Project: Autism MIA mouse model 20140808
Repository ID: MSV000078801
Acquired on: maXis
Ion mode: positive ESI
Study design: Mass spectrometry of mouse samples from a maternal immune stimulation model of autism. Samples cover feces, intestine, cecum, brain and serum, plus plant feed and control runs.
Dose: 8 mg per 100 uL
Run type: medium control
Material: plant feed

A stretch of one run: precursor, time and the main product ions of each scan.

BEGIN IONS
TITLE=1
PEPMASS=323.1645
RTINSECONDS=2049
135.1138 46
138.1370 38
143.0897 37
204.0956 50
215.1773 100
233.1896 40
251.1342 35
285.2774 53
321.2426 75
323.1689 40
END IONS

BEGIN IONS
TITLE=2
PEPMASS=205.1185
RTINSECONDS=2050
139.9946 80
148.0642 85
155.1089 85
161.0907 89
163.8312 80
176.0940 85
180.0565 89
182.0599 100
187.1033 100
193.9500 91
END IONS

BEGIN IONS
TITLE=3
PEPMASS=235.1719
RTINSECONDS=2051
116.9315 35
147.9335 43
173.0796 39
176.0887 38
185.1062 34
191.0884 36
203.1161 35
203.1416 37
222.1576 38
235.1682 100
END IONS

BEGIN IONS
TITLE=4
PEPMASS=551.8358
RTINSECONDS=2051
184.0659 44
271.1305 66
313.2873 46
405.6775 56
427.3105 48
448.7299 44
463.2034 46
489.8461 50
535.3936 50
551.8323 100
END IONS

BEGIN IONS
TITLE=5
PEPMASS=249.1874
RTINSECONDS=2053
136.9334 56
194.1383 61
203.1378 91
203.9390 71
210.0713 68
212.1417 98
213.2397 58
215.1785 56
218.0707 64
223.1518 100
END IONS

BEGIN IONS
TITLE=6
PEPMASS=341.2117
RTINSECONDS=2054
105.0329 24
132.9641 27
163.0729 44
214.1237 24
279.1384 27
323.1658 39
323.6581 26
324.2964 55
339.1872 97
341.2089 100
END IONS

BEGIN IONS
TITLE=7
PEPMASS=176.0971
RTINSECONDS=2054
152.9491 45
153.0918 75
156.9674 47
158.9597 48
160.1128 56
162.0844 59
164.0706 52
167.0913 73
169.0166 48
176.0955 100
END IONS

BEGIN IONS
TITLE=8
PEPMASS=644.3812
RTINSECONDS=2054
303.1561 69
317.2018 51
333.1727 100
335.2285 56
351.1865 73
365.1368 96
366.1497 47
371.1587 83
594.6016 51
634.8005 46
END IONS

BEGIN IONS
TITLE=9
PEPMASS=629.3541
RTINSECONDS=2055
291.1191 24
317.2100 33
333.1709 44
335.2271 24
339.1887 47
351.1823 65
352.1860 25
467.2940 30
627.3931 53
629.3496 100
END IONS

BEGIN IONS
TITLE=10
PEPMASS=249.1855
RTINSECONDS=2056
147.1196 31
171.1307 27
175.1189 30
193.1186 34
194.1349 58
203.1383 54
212.1442 27
221.1518 63
222.1548 26
249.1844 100
END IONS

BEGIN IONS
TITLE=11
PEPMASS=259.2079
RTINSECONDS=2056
101.0691 61
129.0705 44
133.1063 51
153.1312 83
201.8681 47
234.9416 100
238.1443 46
239.2259 55
241.1881 56
259.2085 61
END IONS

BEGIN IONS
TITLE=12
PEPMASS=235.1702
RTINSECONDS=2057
133.0994 32
135.0778 29
135.1194 22
137.1407 17
153.0254 19
179.1077 18
210.1291 22
213.1064 21
219.2103 24
235.1694 100
END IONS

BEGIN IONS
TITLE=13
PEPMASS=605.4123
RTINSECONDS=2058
207.1039 17
293.1442 16
297.1341 22
317.2137 25
333.1755 100
338.2276 18
351.1289 18
351.1838 53
589.4229 16
605.4085 66
END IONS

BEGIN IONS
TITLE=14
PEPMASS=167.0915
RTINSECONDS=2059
120.0730 38
121.1039 51
125.9886 62
137.0590 61
139.0808 52
141.0720 60
143.0800 39
154.0653 59
155.0717 100
END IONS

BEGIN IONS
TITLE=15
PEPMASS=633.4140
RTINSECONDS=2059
317.2057 12
335.1809 8
339.1919 100
340.1951 25
341.2075 26
342.2055 10
351.1762 7
365.1302 10
468.2957 9
631.3547 9
END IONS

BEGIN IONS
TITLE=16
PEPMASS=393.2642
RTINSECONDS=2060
133.0645 11
172.0348 10
233.1374 9
293.1830 14
295.2303 15
311.1906 16
331.2018 9
351.1913 13
367.2621 10
393.2609 100
END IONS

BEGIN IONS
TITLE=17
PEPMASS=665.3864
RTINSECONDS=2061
105.0059 24
153.1018 26
268.9780 20
277.2311 23
317.2059 31
371.1608 100
372.1670 27
515.8060 21
526.1840 20
665.3836 22
END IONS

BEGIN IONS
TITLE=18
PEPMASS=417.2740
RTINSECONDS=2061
108.0812 24
157.0747 20
278.1459 20
309.1435 20
318.2093 24
334.1547 21
379.2003 23
383.7765 18
397.1980 19
417.2725 100
END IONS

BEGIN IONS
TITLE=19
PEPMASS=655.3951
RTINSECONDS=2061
293.1403 18
317.2094 29
339.1886 70
363.1897 71
365.1327 100
490.8069 19
508.3303 20
652.3945 20
653.4449 19
655.3945 47
END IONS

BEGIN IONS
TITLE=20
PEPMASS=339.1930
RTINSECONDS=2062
51.0274 11
93.9545 11
135.1149 10
140.9896 16
149.1335 12
205.1026 11
217.0705 13
222.1993 12
279.0721 10
339.1902 100
END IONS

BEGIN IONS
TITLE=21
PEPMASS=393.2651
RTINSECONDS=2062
95.0974 8
133.0602 16
293.1028 7
294.1627 7
295.2280 7
350.2649 10
351.1804 8
378.2700 9
391.2253 7
393.2628 100
END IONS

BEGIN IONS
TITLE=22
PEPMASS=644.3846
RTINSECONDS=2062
123.0710 36
188.0946 58
191.0718 48
197.0509 38
297.2374 38
341.3022 64
351.1793 56
371.1663 100
372.1595 64
608.3557 41
END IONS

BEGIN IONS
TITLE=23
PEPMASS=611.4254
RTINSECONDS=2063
315.1982 6
317.2081 100
318.2119 22
339.1919 40
340.1919 14
341.2065 7
341.9547 6
584.3356 6
609.3424 9
609.4280 7
END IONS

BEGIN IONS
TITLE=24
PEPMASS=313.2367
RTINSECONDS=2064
113.0964 16
153.1336 20
177.1671 15
193.1281 18
201.1593 16
211.1104 16
245.1051 16
293.1760 19
311.1911 27
313.2352 100
END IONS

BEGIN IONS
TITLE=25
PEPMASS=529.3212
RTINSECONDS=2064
184.0767 20
203.1842 22
225.1708 19
236.0525 17
261.1640 17
313.2975 17
362.2021 16
363.2438 16
414.2632 17
529.3135 100
END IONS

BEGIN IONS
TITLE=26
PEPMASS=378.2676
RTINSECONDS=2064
151.1097 66
175.1056 70
201.1085 63
249.1841 63
281.1523 64
288.1385 76
321.1327 66
333.1712 77
334.1721 64
351.1897 100
END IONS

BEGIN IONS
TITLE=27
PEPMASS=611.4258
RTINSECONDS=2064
199.1530 12
317.2068 100
318.2131 15
339.1894 48
340.1929 24
341.2001 15
355.1866 12
463.7343 12
609.3885 12
611.4176 22
END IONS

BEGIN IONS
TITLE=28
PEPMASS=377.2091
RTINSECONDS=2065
109.1050 12
137.0288 10
155.0420 11
167.0622 14
191.1321 12
332.2664 11
333.1740 34
351.1897 20
367.2007 12
377.2056 100
END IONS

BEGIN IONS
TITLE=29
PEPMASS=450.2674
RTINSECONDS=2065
95.0876 23
137.0639 21
139.1111 25
171.1721 19
347.2136 19
357.2266 19
423.2376 20
426.8255 21
447.2483 19
450.2668 100
END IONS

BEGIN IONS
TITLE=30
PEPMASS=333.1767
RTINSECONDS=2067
140.1053 70
172.1391 62
193.1228 64
247.2693 84
257.9216 75
264.1201 68
277.2174 87
295.1664 68
316.9874 68
333.1772 100
END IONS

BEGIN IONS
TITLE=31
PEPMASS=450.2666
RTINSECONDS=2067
181.0750 14
255.1406 13
316.1876 14
317.2052 20
333.2717 16
401.1677 15
420.2236 19
446.1933 13
448.1743 14
450.2643 100
END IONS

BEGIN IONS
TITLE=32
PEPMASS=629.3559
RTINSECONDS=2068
261.2220 38
272.1248 41
317.2119 63
333.1736 60
334.1760 45
339.1904 100
351.1826 82
467.2938 39
626.3940 51
627.5335 43
END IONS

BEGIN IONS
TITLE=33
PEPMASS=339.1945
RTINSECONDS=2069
107.0352 91
122.1063 88
137.1196 98
153.0228 91
160.1227 100
201.0915 91
222.9022 89
223.1250 100
244.1420 91
319.1911 91
END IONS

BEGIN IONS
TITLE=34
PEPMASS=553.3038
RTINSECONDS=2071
105.0669 49
125.0202 44
129.0620 48
151.1464 44
184.0741 57
404.2765 52
550.3668 47
551.1024 45
551.3680 79
553.3062 100
END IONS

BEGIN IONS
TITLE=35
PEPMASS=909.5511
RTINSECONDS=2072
135.0823 38
184.0712 40
262.1388 33
272.1017 34
283.0211 100
435.1661 34
493.2723 36
627.5294 37
650.5473 36
909.5596 48
END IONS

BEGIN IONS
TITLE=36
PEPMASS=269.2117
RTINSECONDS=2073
119.0835 89
132.9617 87
133.0971 81
145.0688 84
194.1383 83
200.1085 75
212.1434 86
225.1768 84
229.1036 75
253.2098 100
END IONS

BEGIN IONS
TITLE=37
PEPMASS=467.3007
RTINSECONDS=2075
159.0802 36
184.0750 53
293.1482 37
301.9019 37
303.1924 34
422.2484 45
437.2017 40
442.1943 53
464.3046 32
467.3001 100
END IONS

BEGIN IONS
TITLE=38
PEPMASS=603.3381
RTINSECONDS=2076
155.0992 30
175.1366 35
192.1979 27
249.1714 31
313.2414 55
317.2111 36
401.1677 30
562.3720 27
601.5504 34
603.3378 100
END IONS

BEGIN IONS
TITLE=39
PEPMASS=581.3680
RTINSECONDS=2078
229.8298 25
251.1722 27
333.1686 42
333.3261 27
351.1866 44
369.1918 24
417.3825 26
536.7433 25
562.7588 24
581.3671 100
END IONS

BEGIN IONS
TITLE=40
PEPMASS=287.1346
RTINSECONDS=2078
131.0033 24
173.0641 24
220.9323 22
239.1034 26
251.1376 23
252.9944 22
264.1169 25
285.1952 30
285.2789 43
287.1330 100
END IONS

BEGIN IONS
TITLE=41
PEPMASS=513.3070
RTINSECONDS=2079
115.0019 56
121.0998 54
140.1030 53
151.1442 62
165.0505 51
232.8824 51
417.3753 74
495.2939 73
511.3513 70
513.3011 100
END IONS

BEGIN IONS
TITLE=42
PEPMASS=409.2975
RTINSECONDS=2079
161.0631 45
242.1390 50
254.1155 49
285.1391 89
300.1214 58
313.2179 46
339.1926 66
340.1880 100
357.2946 54
406.2854 65
END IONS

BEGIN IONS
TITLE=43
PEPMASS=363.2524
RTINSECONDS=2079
102.9494 66
136.9894 64
143.0970 65
315.0994 56
331.9551 64
334.2347 65
344.0950 74
347.2566 100
354.1586 58
363.2539 73
END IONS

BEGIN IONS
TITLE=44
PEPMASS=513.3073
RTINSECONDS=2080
95.0857 33
117.0112 33
267.2713 33
333.1918 35
338.2903 34
367.1857 39
375.1674 42
511.2716 36
511.3325 41
513.3040 100
END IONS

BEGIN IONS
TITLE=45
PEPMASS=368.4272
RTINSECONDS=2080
122.0911 25
140.0771 32
242.1344 25
294.2070 33
297.2134 27
320.2750 31
351.1761 31
365.2598 27
366.1397 76
368.4229 100
END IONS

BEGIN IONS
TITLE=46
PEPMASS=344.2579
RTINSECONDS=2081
121.0996 14
163.0767 16
213.0452 19
273.0706 13
287.1374 21
303.1090 16
322.1212 13
323.1644 17
342.3444 15
344.2530 100
END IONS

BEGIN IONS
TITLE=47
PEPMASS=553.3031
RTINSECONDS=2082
136.0574 7
159.0675 5
163.0008 5
328.8456 5
377.2686 6
419.2699 9
427.8947 6
461.2899 5
551.3555 7
553.2968 100
END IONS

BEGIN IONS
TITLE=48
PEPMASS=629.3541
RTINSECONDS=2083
203.0583 16
317.2160 19
339.1876 16
351.1834 17
441.7550 15
449.2798 37
467.2968 25
468.2982 15
627.0717 16
629.3489 100
END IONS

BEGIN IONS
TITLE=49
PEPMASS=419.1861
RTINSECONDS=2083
142.9470 20
183.7827 21
189.0891 21
297.1481 22
317.2068 45
321.2414 52
322.2462 32
329.2533 23
417.2654 20
419.1806 100
END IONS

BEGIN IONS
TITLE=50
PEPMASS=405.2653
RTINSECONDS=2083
95.8825 27
119.0906 27
130.0764 30
184.0743 35
264.2751 30
285.1335 42
305.1422 41
316.1344 25
387.2524 100
405.2672 85
END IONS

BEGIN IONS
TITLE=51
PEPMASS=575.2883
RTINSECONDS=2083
82.0047 34
277.2258 46
279.2294 35
285.1365 35
295.0877 35
309.7170 34
333.6529 35
416.9883 36
531.1224 47
575.2817 100
END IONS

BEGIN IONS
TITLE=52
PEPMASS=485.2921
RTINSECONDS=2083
127.1150 35
163.0404 35
242.2161 33
341.6530 33
368.2496 33
433.3924 31
437.1685 32
437.2018 32
442.2317 34
485.2865 100
END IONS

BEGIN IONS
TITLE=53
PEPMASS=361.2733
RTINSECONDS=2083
188.0513 31
235.1672 28
253.1176 25
262.7899 28
264.1717 26
286.1569 26
321.3650 33
339.2419 24
359.1841 46
361.2782 100
END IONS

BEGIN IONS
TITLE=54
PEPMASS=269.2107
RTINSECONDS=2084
107.0868 12
121.1019 16
123.0158 12
146.0119 13
152.1483 9
155.9822 10
182.1686 13
212.1464 13
228.1143 11
269.2087 100
END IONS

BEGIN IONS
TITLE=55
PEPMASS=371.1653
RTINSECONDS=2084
227.2350 31
264.2138 28
333.1790 27
352.1998 26
354.3370 39
360.2972 27
368.4225 100
369.2742 34
369.4279 41
371.1616 100
END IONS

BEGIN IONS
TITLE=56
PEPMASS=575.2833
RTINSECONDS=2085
125.1049 48
144.1170 49
155.1165 49
164.9661 51
176.1152 52
210.0715 49
240.0266 49
488.4521 50
572.5092 54
575.2770 100
END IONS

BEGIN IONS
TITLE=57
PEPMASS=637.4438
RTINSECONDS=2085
317.2058 14
339.1910 100
340.2003 15
341.2103 15
343.2203 36
344.2460 17
355.2137 15
365.1321 28
635.4031 16
635.4570 15
END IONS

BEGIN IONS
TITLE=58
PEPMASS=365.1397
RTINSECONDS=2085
113.0268 2
165.0920 3
184.8685 2
244.2886 2
297.0594 2
331.0897 2
347.2584 10
348.2557 4
363.2536 9
365.1368 100
END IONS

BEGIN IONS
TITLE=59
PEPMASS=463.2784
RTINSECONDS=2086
112.0878 34
122.0977 36
306.1643 36
351.1914 48
365.1333 38
366.1422 37
397.2299 39
397.2854 60
447.7790 34
463.2834 100
END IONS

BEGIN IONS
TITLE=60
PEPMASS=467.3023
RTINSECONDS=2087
119.0881 28
211.0849 31
263.1291 25
293.1509 26
297.9859 31
321.2302 25
385.1615 26
386.2097 29
447.2576 26
465.2809 100
END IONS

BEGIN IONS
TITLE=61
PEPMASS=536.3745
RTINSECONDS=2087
137.0594 28
137.1340 30
180.1851 32
184.0732 54
266.2387 27
305.1501 27
395.7372 28
412.2629 34
534.4040 33
536.3732 100
END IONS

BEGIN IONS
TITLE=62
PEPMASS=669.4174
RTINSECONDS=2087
162.1531 31
189.1470 30
266.1803 32
365.1453 52
371.1628 100
373.2289 31
377.2291 46
391.2630 33
408.6806 29
666.3634 29
END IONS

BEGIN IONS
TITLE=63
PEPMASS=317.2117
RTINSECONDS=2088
61.9953 2
143.0959 3
149.0585 3
195.1350 4
203.0553 2
229.1553 3
241.1164 3
301.2116 2
315.1916 3
317.2098 100
END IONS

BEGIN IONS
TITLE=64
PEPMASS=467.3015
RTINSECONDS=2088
107.0911 12
204.0816 13
399.2624 13
418.2451 12
443.1826 15
450.2954 14
463.7826 12
465.2833 45
465.3302 13
467.2964 100
END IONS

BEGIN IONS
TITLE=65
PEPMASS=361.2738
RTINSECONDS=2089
145.0045 70
163.0773 78
194.1249 78
227.0795 79
265.1461 76
283.2546 73
293.1443 71
300.8838 100
347.2609 92
359.2218 70
END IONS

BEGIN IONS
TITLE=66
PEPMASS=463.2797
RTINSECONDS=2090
119.0859 31
123.1174 29
129.0578 33
298.9822 30
301.1493 34
323.2923 35
351.1856 39
365.1340 48
432.1435 38
463.2827 100
END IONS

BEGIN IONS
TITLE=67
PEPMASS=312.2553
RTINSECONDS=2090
119.0880 25
131.0857 25
147.1173 28
173.0695 27
203.1392 28
211.1512 29
215.1877 24
253.2363 42
294.2406 26
312.2524 100
END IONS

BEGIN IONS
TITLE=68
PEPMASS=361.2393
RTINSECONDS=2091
129.0691 54
163.0756 53
165.0889 67
266.0243 55
320.2397 55
322.2074 58
329.6544 56
358.1901 56
359.2373 56
361.2360 100
END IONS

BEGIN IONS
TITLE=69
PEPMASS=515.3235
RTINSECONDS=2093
122.1263 44
136.0617 56
146.9797 49
173.0824 86
285.2461 50
411.1404 53
459.2810 86
485.2778 56
513.2953 93
515.3194 100
END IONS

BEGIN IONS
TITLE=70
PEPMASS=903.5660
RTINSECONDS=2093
171.0006 27
245.1130 26
317.0583 24
356.2164 27
452.0692 27
529.3458 24
553.2357 24
621.4121 24
643.2274 26
903.5560 100
END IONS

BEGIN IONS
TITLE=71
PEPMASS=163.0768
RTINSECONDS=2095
105.0321 100
105.0506 51
110.9702 62
115.9593 57
END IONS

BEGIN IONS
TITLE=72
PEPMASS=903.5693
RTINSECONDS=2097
283.0200 63
340.1988 33
341.3113 28
351.1815 27
406.0905 38
469.3065 29
527.3203 38
577.2860 27
820.6259 39
903.5625 100
END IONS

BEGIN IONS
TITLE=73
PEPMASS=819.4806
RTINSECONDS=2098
146.9868 6
184.0726 16
321.1439 13
339.1952 4
364.2491 4
371.1607 5
421.2331 100
422.2365 16
572.8913 4
817.5270 6
END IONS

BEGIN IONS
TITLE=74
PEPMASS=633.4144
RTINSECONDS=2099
117.0972 33
222.0717 30
297.2029 32
317.2080 63
333.1712 41
339.1933 100
340.1958 36
364.3478 30
365.1375 41
631.4384 47
END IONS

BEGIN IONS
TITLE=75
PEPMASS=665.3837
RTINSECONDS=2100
223.1550 19
314.3830 20
317.2085 29
326.0744 20
333.1664 20
365.1376 89
366.1374 29
371.1660 100
372.1652 19
422.9925 19
END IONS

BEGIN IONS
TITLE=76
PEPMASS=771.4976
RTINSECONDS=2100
204.0829 35
215.0474 25
308.6889 24
341.6862 26
366.1400 32
400.7455 26
421.2368 37
509.3530 29
511.3539 23
771.4873 100
END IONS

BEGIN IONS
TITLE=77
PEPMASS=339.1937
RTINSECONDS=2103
105.0364 19
163.0751 72
180.0139 21
189.0700 27
213.0860 23
218.0737 26
313.6920 21
337.1972 36
337.2877 20
339.1919 100
END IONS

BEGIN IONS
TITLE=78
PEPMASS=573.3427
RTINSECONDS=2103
189.1220 25
205.1423 19
216.0617 30
293.1741 20
343.2320 19
371.7388 23
512.3018 26
548.2968 20
565.9858 20
573.3371 100
END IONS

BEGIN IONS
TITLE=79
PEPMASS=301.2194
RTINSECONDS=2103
140.1123 20
140.1547 24
183.1194 21
187.0999 23
187.1496 21
187.1686 23
188.1106 100
212.1782 22
216.1373 91
246.2351 20
END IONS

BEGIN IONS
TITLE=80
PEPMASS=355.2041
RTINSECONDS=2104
109.1038 31
166.1252 31
197.0088 32
234.1252 44
297.1960 30
313.2342 28
319.2261 100
320.2263 38
331.3036 45
355.2011 75
END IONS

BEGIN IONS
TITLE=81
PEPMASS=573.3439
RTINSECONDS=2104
165.1219 58
216.0619 92
252.1281 60
281.2057 59
309.1711 67
311.2520 58
370.4283 61
438.1463 63
439.1463 100
526.8360 69
END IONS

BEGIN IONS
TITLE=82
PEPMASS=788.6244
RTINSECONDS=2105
138.0575 51
184.0757 90
197.0870 42
224.1662 39
339.2675 43
365.1288 42
366.1405 41
445.2650 40
459.2865 62
788.6155 100
END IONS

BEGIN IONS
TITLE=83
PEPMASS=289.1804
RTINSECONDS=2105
71.0668 21
120.8633 25
144.0023 19
202.0517 19
259.8927 16
271.9148 19
277.1678 19
284.1953 22
287.1511 17
289.1776 100
END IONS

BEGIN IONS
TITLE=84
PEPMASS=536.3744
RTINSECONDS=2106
104.1082 97
122.0984 83
241.8293 83
293.1365 88
303.2856 98
340.2352 83
391.2384 95
474.3132 100
490.4317 92
533.3375 90
END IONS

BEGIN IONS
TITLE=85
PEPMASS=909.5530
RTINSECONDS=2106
175.1424 33
184.0672 32
205.0255 35
229.2029 39
265.0418 32
283.0201 100
284.0176 33
293.1433 35
457.3787 32
909.5436 55
END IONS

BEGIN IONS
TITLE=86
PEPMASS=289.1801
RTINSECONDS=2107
131.0901 61
133.0673 77
148.1175 86
159.0701 100
178.0977 66
179.0865 75
184.1173 82
217.0353 71
225.9505 86
287.1942 87
END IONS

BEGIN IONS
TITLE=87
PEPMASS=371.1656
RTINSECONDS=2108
119.0857 24
144.0215 28
146.9916 25
158.9722 25
336.1826 27
359.7913 26
368.4245 45
369.2370 75
369.4409 35
371.1602 100
END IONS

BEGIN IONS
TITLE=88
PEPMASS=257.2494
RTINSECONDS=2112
111.1170 37
123.1107 34
124.9603 41
167.1446 39
217.1642 47
218.9294 31
226.2437 42
241.1896 38
252.9510 48
257.2466 100
END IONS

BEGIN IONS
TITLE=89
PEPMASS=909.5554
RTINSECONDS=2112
276.1656 30
283.0199 100
372.1608 28
461.3264 29
627.5203 38
707.3294 27
707.8849 29
708.5995 28
765.9313 26
905.5847 38
END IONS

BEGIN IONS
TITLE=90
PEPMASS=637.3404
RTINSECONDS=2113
145.1072 34
337.8842 34
339.1898 51
363.6914 38
365.1356 60
366.1344 44
588.6849 34
619.3954 37
634.3918 34
637.3342 100
END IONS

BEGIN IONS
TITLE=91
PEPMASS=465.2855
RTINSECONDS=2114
119.0900 14
207.1470 13
210.1175 15
277.0991 14
319.9724 14
365.1346 20
463.2776 100
463.3177 18
463.7726 58
465.2804 94
END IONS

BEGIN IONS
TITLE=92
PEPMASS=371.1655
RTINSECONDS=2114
67.0117 28
110.9786 28
177.9040 27
212.1434 29
254.1566 25
316.2901 27
368.4211 55
369.2404 38
369.4316 58
371.1616 100
END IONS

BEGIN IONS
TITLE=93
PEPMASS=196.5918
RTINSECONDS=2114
92.9487 51
141.0580 45
148.9786 94
159.0726 46
164.0732 49
174.9692 100
176.0755 90
176.0967 63
183.0716 40
185.0843 44
END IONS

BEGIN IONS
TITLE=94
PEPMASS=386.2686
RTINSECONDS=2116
119.0878 49
137.0591 47
201.1171 56
262.2549 49
319.2682 49
343.2224 49
364.0252 48
384.2843 100
384.4199 52
386.2657 76
END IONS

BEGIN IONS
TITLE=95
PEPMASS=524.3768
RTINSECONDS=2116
129.9063 13
155.0148 10
184.0728 100
204.1578 10
303.2129 9
317.2174 13
379.2193 22
455.1611 9
486.3221 11
522.3375 19
END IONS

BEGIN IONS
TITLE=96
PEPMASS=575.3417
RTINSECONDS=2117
124.0392 25
156.0020 21
184.0722 32
256.2440 22
264.1522 24
299.1583 100
300.1709 29
317.1731 54
319.2078 22
320.2641 21
END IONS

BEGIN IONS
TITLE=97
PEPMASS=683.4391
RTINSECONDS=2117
172.1076 35
184.0810 41
297.8375 38
298.7169 39
329.8598 42
425.3175 39
501.3226 36
662.1541 36
681.4650 38
683.4300 100
END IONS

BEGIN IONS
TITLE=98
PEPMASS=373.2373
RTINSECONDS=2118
98.0585 15
215.0094 18
277.1812 14
295.7270 14
316.1910 13
331.2015 14
356.2124 14
371.1644 74
371.2609 13
373.2332 100
END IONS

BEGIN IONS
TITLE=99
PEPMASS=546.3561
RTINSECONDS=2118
104.1089 29
129.0667 26
146.9820 28
184.0779 29
277.1845 27
343.2200 58
441.2493 27
478.3200 33
543.3922 26
546.3524 100
END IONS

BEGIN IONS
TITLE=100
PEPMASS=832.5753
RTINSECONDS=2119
135.0108 18
184.0722 100
333.7038 16
335.7090 18
379.8975 17
392.2976 17
441.7592 20
587.8889 19
829.4807 18
832.5646 92
END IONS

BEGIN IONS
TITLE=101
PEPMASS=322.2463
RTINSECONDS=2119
109.0967 41
159.1177 49
231.0828 46
241.0567 47
247.7417 50
278.2419 41
281.1691 36
285.2795 46
287.2278 42
320.2187 100
END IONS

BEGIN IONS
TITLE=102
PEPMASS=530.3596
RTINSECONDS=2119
145.1000 29
173.9941 33
267.7396 29
392.2503 31
410.2372 28
415.0370 29
465.2692 28
471.2777 57
478.3200 30
530.3605 100
END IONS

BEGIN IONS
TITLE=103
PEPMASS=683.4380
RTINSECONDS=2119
191.1278 24
197.0759 23
259.1527 29
352.1810 21
385.1752 35
425.3350 29
492.2837 28
533.6878 29
533.8394 22
683.4315 100
END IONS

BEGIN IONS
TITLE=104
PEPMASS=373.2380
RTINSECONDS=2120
121.1018 10
133.0993 9
147.0880 9
177.0242 8
212.2476 8
261.2315 11
329.2062 9
371.1620 35
371.3360 8
373.2354 100
END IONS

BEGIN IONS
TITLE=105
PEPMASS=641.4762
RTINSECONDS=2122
263.8482 9
293.1670 11
325.2234 9
339.1865 18
343.2231 100
344.2240 43
353.2303 9
365.1300 13
493.1706 10
639.3461 27
END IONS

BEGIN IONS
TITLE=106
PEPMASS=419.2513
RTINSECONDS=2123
239.1213 13
321.2426 15
322.2318 12
323.2466 13
341.2412 11
359.2655 12
416.2547 17
417.2428 18
417.2692 17
419.2479 100
END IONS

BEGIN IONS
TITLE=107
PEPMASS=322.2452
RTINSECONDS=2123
133.9382 19
174.1410 23
175.1451 26
183.1684 20
185.0089 19
303.2310 24
305.2632 22
319.0053 19
320.2547 59
322.2452 100
END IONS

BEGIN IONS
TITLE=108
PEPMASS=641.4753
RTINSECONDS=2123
125.1070 11
158.9671 11
184.0754 11
291.1885 16
341.2004 12
341.2047 21
343.2243 100
344.2215 25
639.3463 28
641.4692 14
END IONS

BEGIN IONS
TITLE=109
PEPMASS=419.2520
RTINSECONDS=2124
93.0678 10
239.1225 16
239.1409 10
321.1387 10
321.2359 14
322.2430 12
408.2696 9
416.7345 9
417.2633 12
419.2468 100
END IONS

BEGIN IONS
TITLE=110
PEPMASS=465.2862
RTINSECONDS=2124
225.1738 9
246.9878 10
314.7179 9
325.3743 9
340.2904 11
350.2352 9
426.7804 9
463.2751 41
463.7799 25
465.2807 100
END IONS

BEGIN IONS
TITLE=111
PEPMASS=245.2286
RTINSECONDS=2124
100.9751 48
134.0557 50
186.0936 49
202.0433 50
202.0811 100
212.1452 77
218.1549 74
221.1568 59
222.1576 50
230.1171 59
END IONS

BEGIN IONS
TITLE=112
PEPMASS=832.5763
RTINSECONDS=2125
122.0690 19
184.0727 100
286.9952 19
338.7255 20
395.2181 19
435.2369 25
471.2688 19
575.5115 19
784.8274 21
832.5691 26
END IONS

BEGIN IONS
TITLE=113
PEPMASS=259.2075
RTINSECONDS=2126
133.1017 69
143.0873 71
157.1194 59
193.0204 58
195.1040 70
219.0205 49
233.1099 59
234.9407 52
257.2465 92
259.2039 100
END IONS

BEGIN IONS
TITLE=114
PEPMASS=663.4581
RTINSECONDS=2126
184.0729 100
194.1134 38
218.1501 38
248.1144 43
281.8565 39
311.1270 43
334.1653 39
343.2229 68
478.2939 48
661.4449 51
END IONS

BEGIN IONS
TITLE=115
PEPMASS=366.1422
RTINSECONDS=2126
123.0819 64
123.1195 79
153.8285 50
163.1471 56
202.1253 63
282.1571 71
309.2831 56
338.2242 54
347.0563 100
347.9387 56
END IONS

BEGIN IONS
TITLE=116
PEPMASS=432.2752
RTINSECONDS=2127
98.9864 54
148.0408 57
166.0920 100
189.8339 54
316.9236 57
363.1948 51
371.1984 55
385.1803 53
422.8043 52
432.2723 82
END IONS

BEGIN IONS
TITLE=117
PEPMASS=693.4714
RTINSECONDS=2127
217.1291 51
227.1211 50
343.2210 100
344.2292 80
374.2371 54
393.0742 53
439.3505 53
445.2694 52
510.5027 52
693.4749 80
END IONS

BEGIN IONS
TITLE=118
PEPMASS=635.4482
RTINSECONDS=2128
147.0978 75
167.1318 56
196.1556 58
312.1651 60
316.0461 65
319.1944 63
327.1852 83
337.1994 65
617.4252 65
632.5358 100
END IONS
